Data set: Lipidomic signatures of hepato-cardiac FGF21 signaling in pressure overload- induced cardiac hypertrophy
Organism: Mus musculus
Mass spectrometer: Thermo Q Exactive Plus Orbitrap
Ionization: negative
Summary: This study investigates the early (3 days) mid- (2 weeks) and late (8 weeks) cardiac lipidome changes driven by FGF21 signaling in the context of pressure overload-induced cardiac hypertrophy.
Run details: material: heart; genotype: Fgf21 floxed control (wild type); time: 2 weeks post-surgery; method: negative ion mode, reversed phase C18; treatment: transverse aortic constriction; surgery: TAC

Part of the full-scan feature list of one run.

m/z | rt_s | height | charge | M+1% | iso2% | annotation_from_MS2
650.5736 | 797 | 8.7e5 | 1 | 46 | - |
641.5480 | 797 | 5.0e5 | 1 | 39 | - |
656.5844 | 799 | 9.6e5 | 1 | 41 | 11 | C39H78NO6-
770.5600 | 800 | 4.3e5 | 1 | 52 | - |
200.8580 | 801 | 1.3e6 | - | - | - |
702.5456 | 801 | 3.9e6 | 1 | 42 | 8 | C39H78NO7P [M-H]-
258.9008 | 801 | 4.5e5 | - | - | - |
781.5960 | 802 | 7.1e5 | 1 | 27 | - |
818.6292 | 803 | 4.8e5 | 1 | 52 | 15 |
764.5512 | 804 | 1.5e6 | 1 | 58 | 13 |
758.5716 | 804 | 9.0e5 | 1 | 47 | 13 | PE 37:1, C42H82NO8P [M-H]-
667.5640 | 804 | 6.4e5 | 1 | 47 | - |
820.5877 | 804 | 4.8e5 | 1 | 49 | - | C47H83NO8P-
872.6847 | 804 | 4.2e5 | - | - | - |
728.5613 | 805 | 7.5e6 | 1 | 43 | 10 |
650.5740 | 805 | 5.9e6 | 1 | 41 | 8 |
846.6684 | 805 | 5.1e5 | - | - | - |
778.5765 | 807 | 1.6e7 | 1 | 51 | 11 | C45H82NO7P [M-H]-
878.5013 | 807 | 5.6e5 | 1 | 59 | - |
971.6530 | 807 | 5.5e5 | 1 | 49 | - |
1006.6056 | 807 | 4.7e5 | 1 | 73 | - |
847.6478 | 807 | 3.6e5 | - | - | - |
934.6555 | 807 | 3.6e5 | 1 | 49 | - | PC 44:6, C52H92NO8P [M+HCOO]-
857.6758 | 808 | 5.9e7 | 1 | 54 | 15 | SM 42:2;O2, C47H93N2O6P [M+HCOO]-
804.5925 | 808 | 4.6e6 | 1 | 52 | 14 | C47H84NO7P [M-H]-
797.6440 | 808 | 5.3e5 | 1 | 61 | - |
797.6567 | 808 | 4.6e5 | 1 | 47 | - |
822.6032 | 808 | 3.5e5 | 1 | 47 | - |
831.6609 | 809 | 1.0e8 | 1 | 51 | 14 |
771.6417 | 809 | 9.6e5 | 1 | 39 | 18 |
771.6293 | 809 | 7.9e5 | 1 | 63 | 22 |
980.5899 | 809 | 6.7e5 | 1 | 51 | 21 |
848.6499 | 809 | 4.4e5 | 1 | 55 | 16 |
945.6375 | 810 | 6.9e5 | 1 | 71 | 24 |
821.6318 | 810 | 5.4e5 | 1 | 53 | 28 |
979.5915 | 810 | 3.8e5 | - | - | - |
899.6472 | 810 | 3.7e5 | 1 | 47 | - |
834.6241 | 811 | 2.1e6 | 1 | 54 | 15 |
730.5769 | 811 | 8.8e5 | 1 | 47 | 11 |
860.6393 | 813 | 5.9e6 | 1 | 49 | 14 |
1187.7518 | 813 | 4.0e5 | 1 | 67 | 25 |
754.5766 | 814 | 7.7e6 | 1 | 47 | 11 |
780.5923 | 814 | 3.3e6 | 1 | 52 | 12 |
806.6086 | 814 | 7.0e5 | 1 | 50 | - |
872.6174 | 814 | 3.6e5 | 1 | 64 | - | C51H88NO8P [M-H]-
846.6024 | 816 | 9.7e5 | 1 | 51 | 16 | PE 44:6, C49H86NO8P [M-H]-
706.5611 | 817 | 8.4e5 | 1 | 40 | - |
638.5739 | 818 | 3.0e7 | 1 | 44 | 9 |
752.5510 | 818 | 4.0e6 | 1 | 53 | 14 |
655.5638 | 818 | 2.3e6 | 1 | 42 | 8 |
628.5448 | 818 | 1.0e6 | 1 | 43 | 26 |
844.6081 | 818 | 3.7e5 | 1 | 54 | - |
746.5717 | 819 | 2.4e6 | 1 | 42 | 12 |
772.5874 | 820 | 7.3e6 | 1 | 47 | 12 | PE 38:1, C43H84NO8P [M-H]-
854.6738 | 820 | 1.4e6 | 1 | 59 | 16 |
756.5923 | 820 | 1.2e6 | 1 | 52 | - | C43H84NO7P [M-H]-
804.5925 | 820 | 5.4e5 | - | - | - |
968.6512 | 821 | 6.1e5 | 1 | 59 | - |
828.6584 | 822 | 3.1e6 | 1 | 52 | 15 |
942.6356 | 822 | 1.4e6 | 1 | 65 | 20 |
798.6028 | 822 | 9.1e5 | 1 | 48 | 13 | PE 40:2, C45H86NO8P [M-H]-
845.6483 | 822 | 4.5e5 | 1 | 44 | - |
690.6053 | 823 | 1.3e7 | 1 | 46 | 10 |
804.5820 | 823 | 2.1e6 | 1 | 55 | 15 |
707.5952 | 823 | 1.0e6 | 1 | 42 | - |
860.6962 | 823 | 6.5e5 | - | - | - |
680.5761 | 823 | 3.6e5 | - | - | - |
912.6715 | 823 | 3.5e5 | 1 | 49 | - | PC 42:3, C50H94NO8P [M+HCOO]-
664.5899 | 824 | 3.3e7 | 1 | 44 | 10 |
778.5668 | 824 | 5.0e6 | 1 | 55 | 14 |
681.5795 | 824 | 2.6e6 | 1 | 39 | 8 |
159.9744 | 824 | 7.7e5 | - | - | - |
848.6186 | 824 | 6.8e5 | 1 | 48 | - |
732.5770 | 824 | 6.4e5 | 1 | 52 | - |
1383.8734 | 824 | 4.5e5 | 1 | 71 | 31 |
833.6770 | 825 | 1.2e6 | 1 | 52 | 17 |
654.5609 | 825 | 9.8e5 | - | - | - |
886.6558 | 825 | 6.6e5 | 1 | 65 | 14 |
822.6034 | 826 | 1.3e6 | 1 | 52 | - | PE 42:4, C47H86NO8P [M-H]-
200.8580 | 826 | 1.0e6 | - | - | - |
258.9008 | 826 | 3.3e5 | - | - | - |
871.6922 | 827 | 1.1e6 | 1 | 53 | 16 | SM 43:2;O2, C48H95N2O6P [M+HCOO]-
845.6765 | 829 | 3.5e7 | 1 | 53 | 14 |
959.6539 | 829 | 5.8e5 | 1 | 66 | 20 |
835.6482 | 829 | 3.6e5 | 1 | 54 | 32 |
913.6636 | 829 | 3.6e5 | 1 | 52 | 20 |
862.6662 | 829 | 3.4e5 | 1 | 55 | - |
994.6067 | 830 | 5.0e5 | 1 | 66 | 23 |
877.7026 | 830 | 4.0e5 | 1 | 56 | 12 |
856.6236 | 831 | 5.1e5 | 1 | 58 | 28 |
652.5893 | 831 | 6.7e5 | - | - | - |
798.6034 | 832 | 5.3e5 | 1 | 42 | 14 |
751.5670 | 832 | 3.7e5 | 1 | 49 | 15 |
830.6089 | 833 | 9.8e5 | 1 | 54 | - |
637.5898 | 833 | 8.4e5 | 1 | 43 | 9 |
806.6083 | 833 | 8.4e5 | 1 | 47 | 13 |
860.6183 | 833 | 3.3e5 | 1 | 57 | - | PE 45:6, C50H88NO8P [M-H]-
824.6090 | 835 | 4.1e5 | 1 | 60 | 18 |
710.6316 | 835 | 4.7e5 | 1 | 48 | 16 |
678.6051 | 836 | 9.7e5 | 1 | 43 | - |
652.5900 | 838 | 7.4e6 | 1 | 41 | 8 |
766.5671 | 838 | 1.5e6 | 1 | 53 | 15 |
669.5800 | 838 | 7.2e5 | 1 | 39 | - |
842.6740 | 839 | 1.5e6 | 1 | 55 | 15 |
730.5770 | 839 | 1.2e6 | 1 | 46 | 11 |
684.6157 | 839 | 7.0e5 | 1 | 44 | 10 |
956.6515 | 839 | 6.5e5 | 1 | 75 | 24 |
798.5928 | 839 | 3.8e5 | 1 | 54 | 22 |
640.5896 | 839 | 3.4e5 | 1 | 46 | - |
820.6453 | 839 | 3.3e5 | 1 | 49 | 13 |
756.5923 | 841 | 1.3e6 | 1 | 48 | 10 |
874.7004 | 841 | 4.9e5 | 1 | 52 | - |
704.6209 | 841 | 4.1e5 | 1 | 50 | - |
201.8582 | 842 | 5.6e5 | - | - | - |
678.6055 | 843 | 1.6e7 | 1 | 43 | 10 |
792.5829 | 843 | 3.2e6 | 1 | 59 | 17 |
200.8580 | 843 | 2.7e6 | - | - | - |
695.5953 | 843 | 1.3e6 | 1 | 47 | 9 |
258.9009 | 843 | 7.8e5 | - | - | - |
668.5767 | 843 | 5.4e5 | - | - | - |
806.6084 | 843 | 4.6e5 | 1 | 44 | - |
836.6185 | 843 | 4.3e5 | 1 | 58 | - | PE 43:4, C48H88NO8P [M-H]-
212.9102 | 844 | 3.7e5 | - | - | - |
885.7077 | 845 | 3.5e5 | 1 | 55 | - | SM 44:2;O2, C49H97N2O6P [M+HCOO]-
859.6921 | 847 | 3.5e7 | 1 | 53 | 15 |
973.6696 | 847 | 6.0e5 | 1 | 69 | 24 |
1008.6223 | 847 | 5.0e5 | 1 | 73 | 28 |
849.6639 | 847 | 4.9e5 | 1 | 45 | 23 |
927.6797 | 847 | 4.4e5 | 1 | 49 | 22 |
758.6081 | 847 | 4.1e5 | 1 | 47 | - |
876.6824 | 848 | 3.4e5 | 1 | 52 | 18 |
749.5885 | 849 | 9.3e5 | 1 | 55 | 17 |
874.6339 | 849 | 7.1e5 | 1 | 61 | 19 | PE 46:6, C51H90NO8P [M-H]-
888.6713 | 850 | 4.0e5 | 1 | 57 | 20 | PC 40:1, C48H94NO8P [M+HCOO]-
1007.7337 | 852 | 3.8e5 | 1 | 60 | 23 |
806.5983 | 853 | 3.0e6 | 1 | 60 | 18 |
709.6108 | 853 | 1.4e6 | 1 | 42 | 11 |
692.6210 | 854 | 1.6e7 | 1 | 47 | 11 |
682.5918 | 854 | 6.9e5 | - | - | - |
698.6311 | 854 | 4.2e5 | 1 | 40 | - |
826.6344 | 855 | 4.5e5 | 1 | 49 | - | C47H89NO8P-
666.6055 | 856 | 3.8e7 | 1 | 45 | 11 |
158.9743 | 856 | 6.2e6 | - | - | - |
780.5825 | 856 | 4.6e6 | 1 | 55 | 17 |
683.5951 | 856 | 2.7e6 | 1 | 38 | 9 |
656.5764 | 856 | 1.5e6 | 1 | 43 | 27 |
734.5924 | 856 | 5.1e5 | 1 | 47 | - |
856.6894 | 857 | 3.0e6 | 1 | 54 | 16 |
970.6669 | 857 | 9.7e5 | 1 | 67 | 24 |
800.6187 | 858 | 8.8e5 | 1 | 50 | 12 | PE 40:1, C45H88NO8P [M-H]-
850.6344 | 859 | 1.2e6 | 1 | 51 | 15 |
258.9009 | 859 | 8.3e5 | - | - | - |
914.6875 | 860 | 5.9e5 | 1 | 59 | 19 | PC 42:2, C50H96NO8P [M+HCOO]-
692.6213 | 861 | 1.2e7 | 1 | 46 | 9 |
806.5986 | 861 | 2.6e6 | 1 | 59 | 18 |
709.6111 | 861 | 1.1e6 | 1 | 49 | 13 |
682.5921 | 861 | 5.0e5 | - | - | - |
826.6350 | 865 | 6.3e5 | 1 | 52 | 15 |
873.7084 | 866 | 1.4e6 | 1 | 57 | 16 |
694.6375 | 866 | 3.3e5 | 1 | 44 | - |
1009.7497 | 872 | 1.1e6 | 1 | 57 | 19 | C58H106O11P-
680.6212 | 873 | 3.6e7 | 1 | 45 | 11 |
794.5985 | 873 | 3.3e6 | 1 | 52 | 17 |
697.6110 | 873 | 2.2e6 | 1 | 38 | - |
670.5926 | 873 | 1.3e6 | 1 | 41 | 35 |
712.6472 | 873 | 8.3e5 | 1 | 43 | 12 |
159.9744 | 873 | 6.6e5 | - | - | - |
200.8581 | 874 | 5.9e6 | - | - | - |
258.9010 | 874 | 2.1e6 | - | - | - |
201.8582 | 874 | 1.4e6 | 1 | 4 | - |
198.8636 | 874 | 6.3e5 | - | - | - |
1028.7706 | 874 | 5.8e5 | 1 | 55 | 19 |
814.6345 | 874 | 5.0e5 | 1 | 45 | - |
259.9011 | 874 | 4.5e5 | - | - | - |
243.9530 | 876 | 1.1e6 | - | - | - |
190.8584 | 876 | 9.7e5 | - | - | - |
668.6216 | 876 | 8.9e5 | 1 | 47 | - |
212.9102 | 876 | 7.6e5 | - | - | - |
217.8777 | 876 | 6.5e5 | - | - | - |
219.8323 | 876 | 6.5e5 | - | - | - |
192.8554 | 876 | 5.7e5 | - | - | - |
215.8454 | 876 | 5.0e5 | - | - | - |
193.9259 | 876 | 4.7e5 | - | - | - |
199.8503 | 876 | 4.5e5 | 1 | 21 | - |
163.8391 | 876 | 4.4e5 | - | - | - |
165.8362 | 876 | 4.4e5 | - | - | - |
170.8321 | 876 | 4.4e5 | - | - | - |
401.8814 | 876 | 3.9e5 | 1 | 35 | - |
277.8750 | 876 | 3.7e5 | 1 | 23 | 36 |
243.8993 | 877 | 1.1e6 | - | - | - |
706.6368 | 877 | 5.7e5 | 1 | 48 | - |
244.8972 | 877 | 5.0e5 | - | - | - |
245.8947 | 877 | 4.3e5 | - | - | - |
779.5997 | 884 | 4.0e5 | 1 | 54 | 17 |
220.8868 | 887 | 5.5e5 | - | - | - |
222.8839 | 887 | 3.6e5 | - | - | - |
808.6139 | 889 | 1.9e6 | 1 | 54 | 17 |
828.6500 | 889 | 1.1e6 | 1 | 58 | 14 | PE 42:1, C47H92NO8P [M-H]-
711.6265 | 889 | 9.6e5 | 1 | 43 | 12 |
1493.9497 | 889 | 8.8e5 | 1 | 85 | 36 |
684.6078 | 889 | 6.0e5 | 1 | 52 | 29 |
694.6367 | 890 | 3.5e7 | 1 | 48 | 12 |
771.4802 | 891 | 1.8e6 | 2 | 106 | - |
1443.9352 | 899 | 4.9e5 | 1 | 88 | - |
1419.9352 | 899 | 4.0e5 | 1 | 87 | 42 |
1445.9500 | 900 | 3.9e6 | 1 | 87 | 44 |
1469.9500 | 900 | 2.1e6 | 1 | 90 | - |
794.6227 | 900 | 4.5e5 | 1 | 58 | 20 |
696.6519 | 900 | 5.4e5 | 1 | 48 | 10 |
1495.9651 | 902 | 3.0e7 | 1 | 77 | 30 |
747.4801 | 902 | 6.4e6 | 2 | 89 | - |
708.6520 | 905 | 1.7e6 | 1 | 46 | 11 |
772.4874 | 907 | 3.5e5 | 2 | 92 | - |
760.4875 | 908 | 5.3e5 | 2 | 99 | - |
1471.9648 | 910 | 4.4e6 | 1 | 90 | 44 |
1395.9335 | 910 | 9.4e5 | 1 | 79 | 35 |
735.4797 | 911 | 3.5e5 | 2 | 87 | - |
1421.9500 | 912 | 4.5e6 | 1 | 84 | 41 |
1447.9650 | 914 | 1.0e8 | 1 | 90 | 43 |
723.4792 | 914 | 6.8e6 | 2 | 85 | - |
1470.9486 | 916 | 3.5e5 | - | - | - |
831.4590 | 916 | 6.2e5 | 1 | 46 | 11 |
232.9617 | 916 | 3.4e5 | - | - | - |
736.4873 | 919 | 1.0e6 | 2 | 84 | - |
1473.9797 | 919 | 1.0e7 | 1 | 90 | 43 |
748.4870 | 919 | 2.3e6 | 2 | 90 | - |
1497.9796 | 920 | 6.7e6 | 1 | 66 | 23 |
1435.9658 | 922 | 6.0e5 | 1 | 90 | 40 |
761.4951 | 922 | 4.5e5 | 2 | 91 | - |
220.8867 | 924 | 3.8e5 | - | - | - |
200.8580 | 925 | 5.2e5 | - | - | - |
1397.9491 | 927 | 6.7e5 | 1 | 79 | 36 |
1423.9656 | 929 | 2.8e6 | 1 | 85 | 39 |
1449.9806 | 931 | 5.9e7 | 1 | 89 | 42 |
724.4872 | 932 | 3.9e6 | 2 | 85 | - |
737.4951 | 934 | 9.2e5 | 2 | 116 | - |
1475.9951 | 934 | 9.9e6 | 1 | 83 | 43 |
1437.9814 | 939 | 3.8e5 | 1 | 93 | 45 |
1463.9968 | 942 | 8.7e5 | 1 | 84 | 43 |
186.1027 | 943 | 3.4e5 | - | - | - |
1425.9814 | 948 | 2.5e6 | 1 | 84 | 41 |
1451.9964 | 948 | 1.7e7 | 1 | 87 | 42 |
725.4952 | 948 | 1.1e6 | 2 | 79 | - |
1478.0114 | 951 | 5.2e6 | 1 | 91 | 43 |
738.5034 | 956 | 6.1e5 | 2 | 96 | - |
1466.0124 | 958 | 6.1e5 | 1 | 80 | 40 |
222.8839 | 960 | 3.5e5 | - | - | - |
1427.9974 | 965 | 1.9e6 | 1 | 88 | 43 |
1401.9808 | 965 | 7.9e5 | 1 | 89 | 42 |
1454.0120 | 966 | 2.3e6 | 1 | 84 | 40 |
1480.0278 | 968 | 1.4e6 | 1 | 88 | 39 |
325.1850 | 972 | 7.2e5 | 1 | 15 | - |
311.1693 | 972 | 5.6e5 | 1 | 20 | - |
163.8391 | 977 | 1.4e6 | - | - | - |
165.8362 | 977 | 1.3e6 | - | - | - |
170.8321 | 977 | 5.4e5 | - | - | - |
167.8333 | 977 | 5.1e5 | - | - | - |
159.9744 | 978 | 5.2e5 | - | - | - |
220.8868 | 980 | 1.1e6 | - | - | - |
222.8839 | 980 | 6.6e5 | - | - | - |
1403.9966 | 982 | 9.5e5 | 1 | 80 | 41 |
1430.0126 | 983 | 4.2e5 | 1 | 84 | 37 |
158.9743 | 993 | 3.9e6 | - | - | - |
189.8605 | 995 | 6.7e5 | - | - | - |
258.9009 | 995 | 1.3e6 | 1 | 3 | 7 |
161.9124 | 995 | 6.9e5 | - | - | - |
194.8525 | 995 | 3.9e5 | - | - | - |
163.8391 | 996 | 3.5e6 | - | - | - |
165.8362 | 996 | 3.2e6 | - | - | - |
192.8554 | 996 | 2.1e6 | - | - | - |
170.8321 | 996 | 1.1e6 | 1 | 5 | 51 |
167.8332 | 996 | 1.0e6 | - | - | - |
168.8351 | 996 | 7.0e5 | - | - | - |
204.9396 | 996 | 4.5e5 | - | - | - |
193.9258 | 997 | 4.3e5 | - | - | - |
191.8575 | 997 | 3.9e5 | - | - | - |
190.8583 | 998 | 3.3e6 | - | - | - |
219.8747 | 998 | 7.1e5 | - | - | - |
234.8196 | 998 | 4.6e5 | - | - | - |
340.9409 | 1004 | 5.0e5 | 1 | 23 | - |
219.8747 | 1006 | 4.0e5 | - | - | - |
219.8323 | 1008 | 3.8e5 | - | - | - |
243.9529 | 1013 | 1.0e6 | - | - | - |
200.8580 | 1014 | 4.3e6 | - | - | - |
258.9009 | 1014 | 1.3e6 | - | - | - |
170.8321 | 1014 | 1.3e6 | 1 | 4 | 19 |
212.9102 | 1014 | 1.1e6 | - | - | - |
201.8582 | 1014 | 1.1e6 | 1 | 5 | - |
189.8605 | 1014 | 7.9e5 | - | - | - |
168.8351 | 1014 | 7.6e5 | - | - | - |
198.8636 | 1014 | 4.5e5 | - | - | - |
218.8769 | 1014 | 3.4e5 | 1 | 14 | 92 |
165.8362 | 1015 | 3.3e6 | - | - | - |
163.8391 | 1015 | 3.2e6 | - | - | - |
167.8332 | 1015 | 1.1e6 | - | - | - |
194.8524 | 1015 | 5.2e5 | - | - | - |
190.8583 | 1016 | 4.6e6 | - | - | - |
192.8554 | 1016 | 3.1e6 | - | - | - |
216.8798 | 1016 | 1.9e6 | - | - | - |
195.8543 | 1016 | 3.8e5 | - | - | - |
173.8813 | 1016 | 3.7e5 | - | - | - |
217.8776 | 1017 | 2.7e6 | - | - | - |
171.8842 | 1017 | 1.2e6 | - | - | - |
219.8747 | 1017 | 9.9e5 | - | - | - |
220.8868 | 1017 | 8.4e5 | - | - | - |
172.8291 | 1017 | 6.0e5 | 1 | 10 | - |
222.8839 | 1017 | 4.7e5 | - | - | - |
218.8753 | 1017 | 5.2e5 | - | - | - |
197.8514 | 1017 | 4.2e5 | - | - | - |
198.9035 | 1018 | 3.6e5 | - | - | - |
340.9409 | 1019 | 4.8e5 | - | - | - |
189.8605 | 1034 | 6.5e5 | - | - | - |
243.8994 | 1035 | 8.1e6 | 1 | 0 | 37 |
190.8583 | 1035 | 3.2e6 | - | - | - |
192.8554 | 1035 | 2.1e6 | - | - | - |
244.8971 | 1035 | 1.8e6 | 1 | 9 | 7 |
216.8798 | 1035 | 1.7e6 | - | - | - |
163.8391 | 1035 | 1.6e6 | - | - | - |
165.8362 | 1035 | 1.6e6 | - | - | - |
171.8842 | 1035 | 1.0e6 | - | - | - |
258.9009 | 1035 | 9.2e5 | - | - | - |
170.8321 | 1035 | 8.8e5 | - | - | - |
219.8747 | 1035 | 7.4e5 | - | - | - |
167.8332 | 1035 | 5.0e5 | - | - | - |
168.8351 | 1035 | 5.0e5 | - | - | - |
234.8196 | 1035 | 4.4e5 | - | - | - |
172.8291 | 1035 | 4.3e5 | 1 | 11 | 36 |
247.8922 | 1035 | 4.2e5 | - | - | - |
218.8753 | 1035 | 3.6e5 | - | - | - |
191.8576 | 1035 | 3.5e5 | - | - | - |
218.8769 | 1035 | 3.4e5 | - | - | - |
220.8868 | 1036 | 9.1e5 | - | - | - |
340.9409 | 1036 | 4.8e5 | 1 | 23 | - |
220.8868 | 1048 | 7.4e5 | - | - | - |
222.8839 | 1048 | 4.8e5 | - | - | - |
1258.1260 | 1104 | 7.3e5 | 1 | 99 | 48 |
197.8071 | 1106 | 2.1e6 | - | - | - |
195.8101 | 1106 | 1.7e6 | - | - | - |
199.8042 | 1106 | 1.1e6 | - | - | - |
153.8674 | 1106 | 3.3e5 | - | - | - |
220.8868 | 1111 | 3.9e5 | - | - | - |
339.2006 | 1130 | 3.6e5 | - | - | - |
231.9314 | 1139 | 4.1e5 | - | - | - |
170.8322 | 1140 | 1.0e6 | - | - | - |
168.8352 | 1140 | 5.9e5 | - | - | - |
172.8292 | 1140 | 5.3e5 | - | - | - |
397.8896 | 1144 | 3.4e5 | - | - | - |
249.9781 | 1144 | 3.4e5 | - | - | - |
340.9407 | 1146 | 5.0e5 | 1 | 19 | 5 |
312.8366 | 1148 | 4.5e5 | 1 | 21 | - |
259.9010 | 1149 | 6.3e5 | - | - | - |
215.8453 | 1149 | 6.1e5 | - | - | - |
287.9038 | 1149 | 4.1e5 | 1 | 21 | - |
258.9008 | 1150 | 2.8e6 | - | - | - |
202.8562 | 1150 | 4.4e5 | 1 | 7 | - |
258.9009 | 1186 | 1.5e6 | - | - | - |
